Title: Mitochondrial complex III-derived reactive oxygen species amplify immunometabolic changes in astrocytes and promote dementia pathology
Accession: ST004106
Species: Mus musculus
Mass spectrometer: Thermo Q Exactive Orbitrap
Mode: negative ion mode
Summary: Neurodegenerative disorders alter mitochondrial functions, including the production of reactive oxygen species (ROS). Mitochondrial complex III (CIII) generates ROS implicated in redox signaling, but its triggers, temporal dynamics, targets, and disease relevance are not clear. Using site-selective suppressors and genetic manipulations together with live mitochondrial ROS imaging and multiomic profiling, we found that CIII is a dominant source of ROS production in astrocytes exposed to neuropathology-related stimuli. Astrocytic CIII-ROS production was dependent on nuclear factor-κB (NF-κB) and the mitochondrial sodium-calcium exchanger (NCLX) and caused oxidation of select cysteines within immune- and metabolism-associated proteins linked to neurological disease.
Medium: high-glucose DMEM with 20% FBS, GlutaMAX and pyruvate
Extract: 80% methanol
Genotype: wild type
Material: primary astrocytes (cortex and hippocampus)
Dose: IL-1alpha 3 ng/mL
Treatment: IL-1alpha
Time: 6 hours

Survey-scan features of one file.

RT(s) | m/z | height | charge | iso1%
545 | 89.024 | 4.4e6 | - | -
545 | 124.991 | 8.6e5 | - | -
548 | 189.040 | 9.1e5 | 1 | 8
550 | 155.002 | 8.4e5 | - | -
555 | 182.075 | 6.5e5 | - | -
559 | 157.036 | 5.0e6 | 1 | 5
562 | 181.072 | 1.4e7 | 1 | 7
562 | 217.048 | 3.0e6 | 1 | 7
562 | 216.099 | 1.8e6 | 1 | 9
562 | 244.067 | 8.0e5 | 1 | 6
562 | 371.136 | 7.5e5 | 1 | 13
573 | 161.045 | 1.4e6 | - | -
573 | 155.002 | 1.2e6 | - | -
573 | 116.928 | 7.9e5 | - | -
574 | 143.035 | 1.4e6 | - | -
577 | 116.928 | 9.2e5 | - | -
578 | 89.024 | 8.2e6 | - | -
578 | 141.017 | 5.8e6 | - | -
578 | 161.045 | 3.4e6 | - | -
579 | 283.028 | 1.4e6 | 1 | 15
579 | 321.067 | 9.3e5 | 1 | 20
579 | 261.046 | 6.1e5 | 1 | 14
581 | 71.014 | 2.2e6 | - | -
582 | 128.010 | 9.8e5 | - | -
583 | 87.009 | 1.1e6 | - | -
583 | 139.984 | 6.4e5 | - | -
584 | 242.051 | 6.1e6 | 1 | 6
585 | 149.045 | 1.9e6 | 1 | 7
585 | 105.019 | 1.1e6 | - | -
585 | 458.128 | 1.1e6 | 1 | 28
587 | 101.024 | 5.4e6 | - | -
587 | 398.119 | 1.0e6 | 1 | 14
587 | 88.040 | 7.6e5 | - | -
588 | 161.045 | 6.5e6 | - | -
589 | 71.014 | 2.9e6 | - | -
589 | 359.119 | 1.2e6 | 1 | 11
591 | 316.116 | 4.2e7 | 1 | 11
591 | 89.024 | 1.4e7 | - | -
591 | 310.114 | 1.1e7 | 1 | 12
591 | 242.079 | 1.0e7 | 1 | 8
591 | 573.219 | 1.2e6 | 1 | 18
592 | 130.051 | 5.4e6 | 1 | 6
592 | 128.010 | 1.1e6 | 1 | 4
592 | 302.101 | 1.1e6 | 1 | 11
592 | 292.072 | 7.9e5 | 1 | 8
592 | 189.088 | 6.9e5 | 1 | 8
594 | 310.125 | 7.8e6 | 1 | 13
594 | 139.984 | 1.6e6 | 1 | 2
595 | 130.062 | 5.6e6 | 1 | 5
596 | 387.164 | 2.2e6 | 1 | 12
596 | 131.046 | 1.0e6 | - | -
597 | 155.002 | 1.3e6 | - | -
598 | 89.024 | 1.5e7 | - | -
598 | 88.040 | 5.7e6 | - | -
598 | 72.009 | 6.2e5 | - | -
599 | 367.104 | 2.0e7 | 1 | 13
599 | 366.108 | 5.5e6 | - | -
599 | 112.999 | 6.8e5 | - | -
601 | 118.046 | 6.8e5 | - | -
602 | 315.093 | 1.4e6 | - | -
602 | 375.153 | 7.5e5 | 1 | 15
603 | 135.030 | 3.7e7 | 1 | 5
603 | 323.079 | 8.2e5 | 1 | 12
604 | 306.100 | 9.4e5 | 1 | 16
605 | 118.051 | 1.3e8 | 1 | 0
605 | 298.114 | 8.3e7 | 1 | 11
605 | 319.099 | 8.7e5 | 1 | 18
605 | 155.059 | 8.0e5 | 1 | 5
606 | 154.062 | 7.1e7 | 1 | 7
606 | 334.125 | 8.8e6 | 1 | 14
606 | 119.054 | 5.7e6 | 1 | 2
606 | 71.014 | 3.4e6 | - | -
606 | 74.025 | 1.9e6 | - | -
606 | 72.009 | 9.8e5 | - | -
606 | 85.029 | 8.1e5 | - | -
606 | 295.102 | 6.8e5 | 1 | 13
606 | 369.109 | 6.6e5 | 1 | 13
608 | 179.056 | 4.8e7 | 1 | 7
608 | 88.040 | 1.9e7 | 1 | 0
608 | 89.024 | 1.8e7 | 1 | 4
608 | 378.151 | 1.2e7 | 1 | 15
608 | 113.024 | 9.7e6 | 1 | 8
608 | 161.045 | 7.9e6 | 1 | 7
608 | 239.077 | 7.4e6 | 1 | 9
608 | 101.024 | 6.5e6 | 1 | 5
608 | 268.103 | 2.8e6 | 1 | 10
608 | 131.035 | 2.6e6 | - | -
608 | 200.054 | 1.6e6 | 1 | 7
608 | 87.009 | 1.5e6 | - | -
608 | 287.052 | 9.5e5 | 1 | 11
608 | 331.113 | 6.1e5 | 1 | 14
608 | 546.172 | 6.0e5 | - | -
609 | 119.035 | 1.1e7 | 1 | 5
609 | 143.035 | 6.0e6 | 1 | 7
609 | 167.021 | 5.9e6 | - | -
609 | 236.065 | 7.5e5 | 1 | 6
609 | 125.024 | 7.5e5 | - | -
609 | 260.062 | 6.6e5 | 1 | 16
610 | 245.043 | 6.6e6 | 1 | 8
610 | 547.168 | 2.5e6 | 1 | 23
611 | 149.045 | 1.9e6 | 1 | 8
611 | 221.066 | 1.6e6 | 1 | 11
611 | 116.928 | 8.4e5 | - | -
612 | 125.024 | 7.4e5 | 1 | 9
614 | 165.040 | 1.9e6 | 1 | 6
615 | 288.075 | 1.9e7 | 1 | 9
615 | 108.012 | 1.2e7 | 1 | 2
616 | 167.021 | 1.7e7 | 1 | 5
616 | 190.015 | 9.3e5 | - | -
616 | 182.032 | 6.1e5 | - | -
617 | 101.024 | 3.2e6 | - | -
617 | 155.002 | 1.6e6 | 1 | 3
617 | 304.070 | 9.4e5 | - | -
617 | 335.049 | 6.7e5 | 1 | 11
618 | 126.003 | 6.6e5 | - | -
619 | 292.035 | 9.0e5 | - | -
621 | 215.033 | 2.8e8 | 1 | 7
621 | 98.967 | 2.1e6 | - | -
621 | 181.966 | 1.7e6 | - | -
621 | 347.074 | 8.4e5 | 1 | 12
622 | 96.970 | 5.9e6 | - | -
622 | 319.006 | 2.2e6 | 1 | 13
622 | 201.935 | 1.2e6 | - | -
622 | 203.932 | 1.1e6 | - | -
622 | 283.029 | 8.7e5 | - | -
624 | 145.062 | 2.0e8 | - | -
624 | 128.892 | 2.3e7 | 1 | 12
624 | 94.990 | 9.3e5 | - | -
624 | 195.976 | 8.2e5 | - | -
625 | 132.886 | 1.0e7 | 1 | 9
625 | 112.999 | 1.4e6 | 1 | 5
625 | 140.976 | 1.2e6 | - | -
625 | 142.973 | 1.1e6 | - | -
625 | 193.979 | 6.6e5 | - | -
627 | 124.002 | 1.2e6 | - | -
627 | 152.936 | 1.2e6 | - | -
627 | 124.003 | 8.5e5 | - | -
628 | 108.012 | 2.0e6 | - | -
628 | 125.006 | 1.7e6 | - | -
628 | 145.053 | 1.1e6 | - | -
628 | 128.054 | 9.3e5 | - | -
628 | 154.933 | 8.7e5 | - | -
628 | 125.004 | 6.7e5 | - | -
629 | 124.007 | 2.1e8 | 1 | 0
629 | 249.022 | 4.7e6 | 1 | 6
629 | 125.010 | 4.6e6 | 1 | 1
629 | 280.103 | 2.8e6 | 1 | 13
629 | 79.957 | 1.1e6 | - | -
629 | 378.097 | 1.1e6 | 1 | 21
630 | 288.120 | 1.2e7 | 1 | 12
630 | 94.990 | 1.1e6 | - | -
630 | 158.046 | 8.5e5 | - | -
630 | 396.005 | 7.3e5 | 1 | 18
630 | 242.978 | 6.6e5 | - | -
631 | 145.062 | 6.0e8 | 1 | 6
631 | 127.051 | 1.8e7 | - | -
631 | 181.038 | 1.4e7 | 1 | 5
631 | 176.056 | 5.7e6 | 1 | 8
631 | 238.984 | 3.3e6 | 1 | 12
631 | 271.004 | 2.3e6 | - | -
631 | 72.943 | 1.9e6 | - | -
631 | 89.024 | 1.5e6 | - | -
631 | 70.946 | 1.2e6 | - | -
631 | 109.041 | 9.7e5 | - | -
631 | 331.071 | 7.5e5 | - | -
632 | 308.098 | 1.7e7 | 1 | 13
632 | 146.059 | 4.8e6 | 1 | 5
632 | 198.954 | 1.8e6 | - | -
632 | 92.928 | 1.4e6 | - | -
632 | 125.035 | 1.3e6 | - | -
632 | 87.972 | 7.6e5 | - | -
632 | 87.009 | 7.5e5 | - | -
634 | 128.035 | 1.0e7 | 1 | 6
634 | 145.057 | 3.9e6 | - | -
634 | 275.054 | 9.2e5 | 1 | 10
635 | 82.954 | 1.5e6 | - | -
635 | 145.107 | 8.2e5 | - | -
635 | 145.071 | 7.2e5 | - | -
635 | 344.075 | 6.6e5 | 1 | 10
636 | 80.917 | 2.0e6 | - | -
636 | 78.919 | 1.8e6 | - | -
636 | 252.941 | 1.5e6 | - | -
636 | 224.988 | 7.5e5 | - | -
636 | 226.986 | 7.0e5 | - | -
637 | 216.036 | 7.3e6 | - | -
637 | 131.890 | 2.5e6 | - | -
637 | 217.047 | 1.7e6 | - | -
637 | 217.036 | 8.8e5 | - | -
637 | 176.981 | 8.4e5 | - | -
641 | 129.893 | 2.5e6 | 1 | 5
641 | 131.046 | 2.4e6 | - | -
641 | 258.921 | 8.2e5 | - | -
645 | 82.954 | 1.3e6 | - | -
647 | 698.078 | 1.2e6 | 1 | 25
647 | 540.053 | 9.7e5 | 1 | 17
647 | 576.030 | 6.4e5 | 1 | 19
648 | 131.046 | 4.7e6 | 1 | 4
648 | 330.918 | 2.3e6 | 1 | 25
648 | 312.908 | 1.3e6 | 1 | 27
648 | 162.842 | 6.9e5 | - | -
